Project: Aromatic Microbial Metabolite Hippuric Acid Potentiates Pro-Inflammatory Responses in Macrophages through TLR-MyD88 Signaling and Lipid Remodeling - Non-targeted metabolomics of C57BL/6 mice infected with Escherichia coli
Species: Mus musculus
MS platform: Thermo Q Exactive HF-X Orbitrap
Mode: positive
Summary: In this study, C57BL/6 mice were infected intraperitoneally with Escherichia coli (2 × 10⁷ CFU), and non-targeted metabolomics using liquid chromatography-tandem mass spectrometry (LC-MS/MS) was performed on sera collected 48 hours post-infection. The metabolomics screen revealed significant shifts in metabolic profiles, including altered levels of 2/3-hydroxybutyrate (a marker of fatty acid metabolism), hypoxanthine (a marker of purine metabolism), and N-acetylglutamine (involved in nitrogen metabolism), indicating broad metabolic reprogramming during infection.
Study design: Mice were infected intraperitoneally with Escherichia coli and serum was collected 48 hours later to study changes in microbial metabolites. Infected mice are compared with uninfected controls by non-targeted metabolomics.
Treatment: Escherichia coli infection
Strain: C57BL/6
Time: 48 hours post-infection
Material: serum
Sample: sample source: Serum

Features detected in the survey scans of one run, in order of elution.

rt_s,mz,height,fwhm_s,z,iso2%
545,147.0816,3.8e6,9,-,-
545,147.0868,2.8e6,9,-,-
545,147.0695,2.4e6,10,-,-
545,147.0678,2.2e6,9,-,-
545,147.0644,1.7e6,8,-,-
545,241.1551,6.8e5,72,-,-
545,172.0609,6.3e5,10,-,-
545,82.0654,5.1e5,10,-,-
545,174.1129,3.1e5,13,-,-
545,84.0488,3.0e5,11,-,-
546,358.1647,1.8e6,11,-,-
546,56.0498,7.5e5,6,-,-
546,175.1082,6.8e5,9,-,-
546,349.0657,5.9e5,9,-,-
546,371.0475,4.6e5,6,-,-
546,186.0877,3.5e5,8,-,-
546,244.0233,3.1e5,9,-,-
546,107.0606,2.7e5,13,-,-
547,102.0552,6.0e6,11,-,-
547,293.1459,4.8e6,10,1,-
547,225.0542,6.9e5,15,-,-
547,315.1280,6.5e5,9,-,-
547,310.0873,4.1e5,12,-,-
547,125.0713,3.8e5,38,-,-
547,85.0515,2.7e5,21,-,-
548,80.0497,1.2e6,13,-,-
548,85.0286,9.8e5,12,-,-
548,330.0735,7.9e5,24,-,-
548,112.0396,7.8e5,10,-,-
548,304.2487,4.8e5,44,-,-
548,338.3421,4.0e5,43,-,-
548,119.0899,3.4e5,42,-,-
549,146.0930,2.8e6,9,1,-
549,147.0828,2.6e6,10,-,-
549,130.0543,1.3e6,10,-,-
549,662.3075,8.7e5,7,2,-
549,212.0893,5.8e5,15,-,-
549,163.1332,5.6e5,52,-,-
549,300.2020,3.3e5,15,-,-
549,115.0757,3.1e5,9,-,-
549,198.1129,3.0e5,12,-,-
550,114.0917,5.3e6,109,-,-
550,286.1514,9.9e5,10,-,-
550,147.5966,7.6e5,13,-,-
550,146.5595,7.1e5,12,-,-
550,185.0328,7.0e5,12,-,-
550,56.0498,6.5e5,4,-,-
550,180.1023,6.5e5,20,-,-
550,102.1280,6.2e5,84,-,-
550,173.0925,6.1e5,10,-,-
550,136.0640,5.4e5,5,-,-
550,127.0869,3.9e5,8,-,-
550,129.6199,3.2e5,8,-,-
551,190.1190,3.0e6,10,1,-
551,175.0752,6.7e5,10,-,-
551,84.0428,4.8e5,10,-,-
551,191.0407,4.8e5,15,-,-
553,154.0746,4.6e6,10,-,-
553,85.0417,1.0e6,12,-,-
553,88.0581,6.8e5,9,-,-
553,130.0628,6.3e5,9,-,-
553,135.0669,6.2e5,8,-,-
553,89.0551,4.3e5,9,-,-
553,280.1628,4.0e5,47,-,-
553,95.0858,2.5e5,83,-,-
554,157.0612,2.4e6,10,-,-
554,177.0622,5.6e5,10,-,-
554,256.0932,5.6e5,8,-,-
554,367.1506,2.8e5,8,-,-
554,115.9644,2.5e5,25,-,-
555,122.0815,5.7e6,8,-,-
555,176.0688,6.0e5,9,-,-
555,131.1627,4.1e5,17,-,-
555,74.0602,3.6e5,85,-,-
555,116.0345,3.4e5,9,-,-
556,59.0607,4.1e6,6,-,-
556,155.0431,1.3e6,9,-,-
556,249.1085,1.2e6,19,-,-
556,156.9911,8.9e5,121,-,-
556,278.0810,7.5e5,10,-,-
556,177.1238,6.5e5,18,-,-
556,225.1320,4.8e5,33,-,-
556,199.0442,4.2e5,7,-,-
556,222.1129,3.7e5,46,-,-
556,149.1176,3.5e5,70,-,-
556,87.0443,3.4e5,14,-,-
556,267.0981,3.2e5,6,-,-
556,445.1206,2.9e5,8,-,-
556,72.0446,2.8e5,10,-,-
556,278.1239,2.7e5,8,-,-
557,205.0533,8.5e5,9,-,-
557,309.0949,8.2e5,24,-,-
557,87.0556,5.8e5,11,-,-
557,391.9611,3.6e5,11,-,-
557,266.1240,2.5e5,8,-,-
558,118.0865,5.9e6,6,-,-
558,599.6156,2.0e6,11,3,-
558,245.1137,9.9e5,10,-,-
558,262.0385,8.6e5,10,-,-
558,190.0503,3.9e5,20,-,-
559,61.0400,1.8e6,76,-,-
559,74.0966,1.4e6,184,-,-
559,207.0868,3.1e5,7,-,-
559,143.0819,2.7e5,34,-,-
560,162.0816,3.0e5,7,-,-
560,292.1030,2.7e5,6,-,-
562,195.1232,2.3e6,220,-,-
562,189.0874,6.9e5,9,-,-
562,310.1137,4.6e5,9,-,-
562,174.0337,3.9e5,32,-,-
562,143.1071,3.6e5,42,-,-
562,148.0971,3.4e5,29,-,-
562,373.1646,2.8e5,9,-,-
562,129.0913,2.6e5,41,-,-
562,257.1499,2.4e5,20,-,-
562,161.0965,2.4e5,29,-,-
563,98.0604,4.6e6,9,1,-
563,116.0709,4.5e6,9,1,-
563,239.1395,3.8e6,117,1,-
563,145.0693,1.0e6,9,-,-
563,298.0531,5.8e5,10,-,-
563,242.0776,5.0e5,9,-,-
563,163.0743,3.1e5,18,-,-
563,107.0492,2.5e5,19,-,-
564,216.0637,1.3e6,10,-,-
564,262.0510,1.2e6,15,-,-
564,214.0997,6.3e5,43,-,-
564,149.0595,2.8e5,14,-,-
564,238.0456,2.8e5,10,-,-
564,256.1661,2.7e5,79,-,-
564,228.1963,2.7e5,46,-,-
565,618.1478,5.6e5,9,-,-
565,315.1589,4.4e5,23,-,-
566,285.1198,2.7e6,9,1,-
566,79.0433,1.6e6,5,-,-
566,210.0879,9.4e5,8,-,-
566,95.0607,5.0e5,31,-,-
566,193.1341,3.3e5,82,-,-
566,168.0693,2.7e5,36,-,-
567,156.0772,2.6e6,9,1,-
567,190.1078,2.6e6,69,-,-
567,110.0716,2.3e6,9,-,-
567,168.0441,1.4e6,9,-,-
567,53.0231,9.5e5,45,-,-
567,53.0235,7.0e5,49,-,-
567,114.0609,6.7e5,7,-,-
567,247.0929,6.3e5,8,-,-
567,457.1693,5.6e5,9,-,-
567,249.0963,5.2e5,8,-,-
567,181.1088,5.0e5,8,-,-
567,228.1114,4.3e5,8,-,-
567,56.7777,3.2e5,9,-,-
567,146.0274,3.0e5,36,-,-
567,101.0600,2.7e5,69,-,-
567,56.7782,2.7e5,9,-,-
567,227.1078,2.4e5,7,-,-
568,88.0759,4.4e6,16,-,-
568,134.0451,2.8e6,5,-,-
568,60.0447,1.4e6,10,-,-
568,229.0884,4.5e5,6,-,-
568,202.0714,3.4e5,10,-,-
568,77.0429,3.2e5,9,-,-
568,109.0539,2.6e5,7,-,-
570,384.1155,5.0e6,9,1,-
570,59.0607,4.3e6,83,-,-
570,159.0768,3.5e6,3,-,-
570,88.0396,1.4e6,11,-,-
570,92.0467,3.9e5,10,-,-
570,63.0484,3.7e5,9,-,-
570,117.0662,3.3e5,8,-,-
570,547.9164,3.1e5,11,-,-
571,252.0731,2.9e6,8,1,-
571,149.0601,2.6e5,93,-,-
571,92.0709,2.5e5,37,-,-
571,220.0820,2.4e5,10,-,-
572,226.0384,2.1e6,9,1,-
572,208.0279,8.0e5,9,-,-
572,212.0908,7.1e5,10,-,-
572,180.0871,4.5e5,27,-,-
572,248.0204,4.5e5,9,-,-
572,462.1471,3.2e5,33,-,-
572,198.0377,2.8e5,7,-,-
573,171.1132,5.8e6,23,-,-
573,145.0499,3.9e6,8,1,-
573,176.0559,2.7e6,8,1,-
573,374.1450,1.7e6,9,1,-
573,85.0286,1.2e6,8,-,-
573,333.1408,9.9e5,8,-,-
573,158.0452,8.4e5,7,-,-
573,119.0647,8.1e5,8,-,-
573,195.0033,7.8e5,9,-,-
573,163.0605,6.2e5,7,-,-
573,365.1060,3.5e5,25,-,-
573,99.0443,3.1e5,6,-,-
573,250.9987,2.8e5,7,-,-
574,106.0865,4.1e6,12,1,-
574,138.0585,3.4e6,11,-,-
574,135.0421,2.3e6,11,-,-
574,139.0556,2.2e6,10,-,-
574,98.9845,1.8e6,10,-,-
574,358.1072,7.5e5,11,-,-
574,130.0866,6.3e5,84,-,-
574,185.0425,5.4e5,10,-,-
574,140.0110,4.3e5,9,-,-
574,235.0929,3.5e5,10,-,-
574,163.0539,3.0e5,41,-,-
574,164.0921,2.7e5,6,-,-
574,272.9805,2.4e5,7,-,-
575,173.0214,3.7e6,8,-,-
575,231.0980,7.1e5,9,-,-
575,176.0967,4.1e5,9,-,-
575,230.9914,3.4e5,11,-,-
576,212.1019,6.0e5,20,-,-
577,205.0824,5.1e6,9,1,-
577,276.1195,1.5e6,10,-,-
577,115.0869,1.2e6,10,-,-
577,133.0975,8.5e5,9,-,-
577,141.0662,3.1e5,10,-,-
577,130.0979,2.9e5,10,-,-
577,214.0592,2.9e5,8,-,-
579,116.0709,3.0e6,10,-,-
579,198.0854,2.6e6,9,1,-
579,177.1005,2.0e6,9,-,-
579,114.0553,1.2e6,9,-,-
579,70.0654,9.0e5,9,-,-
579,726.7210,6.7e5,8,-,-
579,351.1991,6.5e5,7,-,-
579,683.4424,5.3e5,16,-,-
579,160.0738,4.7e5,9,-,-
579,290.0875,3.3e5,14,-,-
579,200.1034,2.8e5,8,-,-
580,726.4705,1.7e6,17,-,-
580,683.8557,5.8e5,15,-,-
580,332.1568,5.6e5,10,-,-
580,645.8076,4.0e5,10,-,-
580,332.1934,2.5e5,7,-,-
580,275.1354,2.5e5,7,-,-
581,683.7383,1.2e6,8,-,-
581,726.5327,1.2e6,17,-,-
581,726.5957,7.3e5,6,-,-
581,726.0312,6.4e5,9,-,-
581,725.9675,3.4e5,12,-,-
581,691.2688,3.0e5,18,-,-
581,645.5856,2.8e5,18,-,-
582,726.2826,2.0e6,19,-,-
582,683.7964,8.8e5,14,-,-
582,726.6584,7.1e5,14,-,-
582,645.7525,5.6e5,9,-,-
582,218.1141,2.5e5,8,-,-
583,726.3453,2.0e6,19,-,-
583,726.4078,1.7e6,17,-,-
583,619.5598,4.4e5,27,-,-
584,255.0651,5.6e6,9,1,4
584,280.0491,7.5e5,14,-,-
584,277.0471,7.1e5,9,-,-
584,683.9138,4.5e5,20,-,-
584,177.0641,4.1e5,9,-,-
584,735.2248,3.2e5,18,-,-
584,241.1300,2.8e5,9,-,-
584,691.5663,2.6e5,12,-,-
585,134.0815,5.3e5,10,-,-
585,725.2831,2.4e5,26,-,-
587,735.7889,1.2e6,23,-,-
587,653.9796,1.2e6,19,-,-
587,191.0667,7.6e5,9,-,-
587,619.7705,3.7e5,9,-,-
587,683.9729,3.3e5,19,-,-
587,619.8757,2.7e5,9,-,-
587,691.4473,2.5e5,8,-,-
588,735.6009,2.0e6,20,-,-
588,726.2200,1.8e6,19,-,-
588,654.0348,1.2e6,14,-,-
588,653.8683,1.2e6,19,-,-
588,683.5606,1.1e6,17,-,-
588,735.3510,1.1e6,18,-,-
588,277.1400,9.6e5,8,-,-
588,683.6782,8.4e5,15,-,-
588,683.5018,7.4e5,17,-,-
588,270.1011,5.5e5,9,-,-
588,653.7002,4.9e5,11,-,-
588,683.3844,2.6e5,12,-,-
589,249.0458,2.9e6,5,-,-
589,735.4132,1.9e6,14,-,-
589,683.6192,1.2e6,11,-,-
589,653.9235,1.2e6,17,-,-
589,735.9141,7.0e5,13,-,-
589,735.2875,6.1e5,13,-,-
589,619.6122,3.9e5,11,-,-
590,692.2718,2.1e6,22,-,-
590,735.7260,2.0e6,13,-,-
590,726.1575,1.6e6,22,-,-
590,692.6253,1.1e6,12,-,-
590,235.0930,9.6e5,9,-,-
590,653.8130,6.6e5,22,3,-
590,691.3886,3.1e5,7,-,-
591,735.5384,2.0e6,23,-,-
591,735.4755,2.0e6,19,-,-
591,692.1543,1.1e6,15,-,-
591,726.0950,1.0e6,27,-,-
591,692.0358,4.3e5,8,-,-
592,692.4486,2.3e6,19,-,-
592,735.6636,2.0e6,20,-,-
592,263.0135,1.5e6,11,-,-
592,735.8516,1.1e6,13,-,-
592,735.9780,4.1e5,5,-,-
592,645.6412,4.0e5,17,-,-
593,692.7432,5.7e5,14,-,-
593,692.0955,5.6e5,15,-,-
593,241.0492,3.9e5,8,-,-
593,691.4469,2.6e5,6,-,-
594,249.0458,5.5e6,8,-,-
594,171.1132,4.6e6,391,-,-
594,692.3308,2.6e6,23,-,-
594,175.0830,2.0e6,9,-,-
594,692.5074,1.7e6,19,-,-
594,692.2134,1.6e6,17,-,-
594,234.0775,1.5e6,52,-,-
594,271.0277,7.4e5,10,-,-
594,654.0914,7.2e5,19,-,-
594,654.2029,5.4e5,6,-,-
594,172.0721,4.7e5,15,-,-
594,245.0388,4.7e5,11,-,-
594,251.0416,4.0e5,11,-,-
594,674.8556,3.8e5,35,-,-
594,706.9927,3.8e5,19,-,-
596,135.1019,5.6e6,45,-,-
596,692.3897,2.1e6,22,-,-
596,692.5662,1.4e6,23,-,-
596,692.8016,4.3e5,9,-,-
596,64.0161,4.1e5,27,-,-
598,653.7569,5.5e5,9,2,-
598,161.1288,5.2e5,14,-,-
598,278.1253,3.5e5,11,-,-
598,250.0515,2.5e5,46,-,-
599,262.1039,1.1e6,9,-,-
599,674.9931,3.0e5,10,-,-
600,692.6843,5.3e5,22,-,-
600,158.9865,3.3e5,113,-,-
601,314.1239,5.0e5,9,-,-
601,164.0744,4.1e5,10,-,-
602,194.0851,4.5e6,23,-,-
602,645.8637,3.6e5,16,-,-
602,674.9024,2.9e5,28,-,-
604,142.0268,2.4e6,11,-,-
604,203.0531,1.3e6,12,-,-
604,707.0398,4.3e5,14,-,-
604,706.8490,3.2e5,21,-,-
604,742.4424,2.4e5,11,-,-
605,735.4129,9.1e5,14,-,-
607,198.0977,2.6e6,9,1,-
607,336.8946,1.1e6,16,-,-
607,256.9283,7.2e5,20,-,-
607,279.0481,4.3e5,6,-,-
607,674.8109,4.3e5,28,-,-
607,713.2817,2.5e5,19,-,-
607,645.6023,2.5e5,24,-,-
608,416.8612,1.9e6,10,-,-
608,98.9845,1.5e6,10,-,-
608,176.9620,1.2e6,31,-,-
608,438.8432,5.8e5,12,-,-
608,205.0824,5.5e5,9,-,-
608,744.5377,4.6e5,10,-,-
608,196.9616,4.6e5,9,-,-
608,152.0710,3.9e5,9,-,-
608,198.0766,3.7e5,9,-,-
608,358.8766,3.7e5,21,-,-
608,674.6749,3.7e5,14,-,-
608,747.2484,3.6e5,11,-,-
608,201.9843,3.6e5,11,-,-
608,120.9664,2.5e5,10,-,-
609,710.7861,5.0e5,6,-,-
609,710.8790,3.8e5,22,-,-
609,140.0111,3.6e5,8,-,-
609,116.0110,3.0e5,11,-,-
609,711.0134,2.9e5,8,-,-
609,654.7715,2.6e5,10,-,-
609,742.1906,2.5e5,19,-,-
609,433.8878,2.4e5,10,-,-
610,110.0604,3.7e5,11,-,-
610,674.7190,3.1e5,15,-,-
610,680.0584,2.7e5,9,-,-
610,414.8849,2.6e5,15,-,-
611,143.1183,8.4e5,14,-,-
611,126.0917,6.9e5,14,-,-
611,706.8971,3.5e5,12,-,-
611,645.4711,3.5e5,20,-,-
611,747.2976,2.4e5,9,-,-
613,747.2023,5.0e5,5,-,-
613,645.5148,3.6e5,22,-,-
613,742.2911,3.4e5,12,-,-
613,193.9886,3.3e5,23,-,-
613,710.6477,2.8e5,9,-,-
614,427.0959,1.7e6,14,1,9
614,109.0287,1.1e6,9,-,-
614,116.1073,8.5e5,18,-,-
614,674.9474,5.0e5,10,-,-
614,710.8333,4.2e5,3,-,-
614,212.1016,3.9e5,50,-,-
614,485.0111,3.3e5,11,-,-
614,744.7279,3.3e5,15,-,-
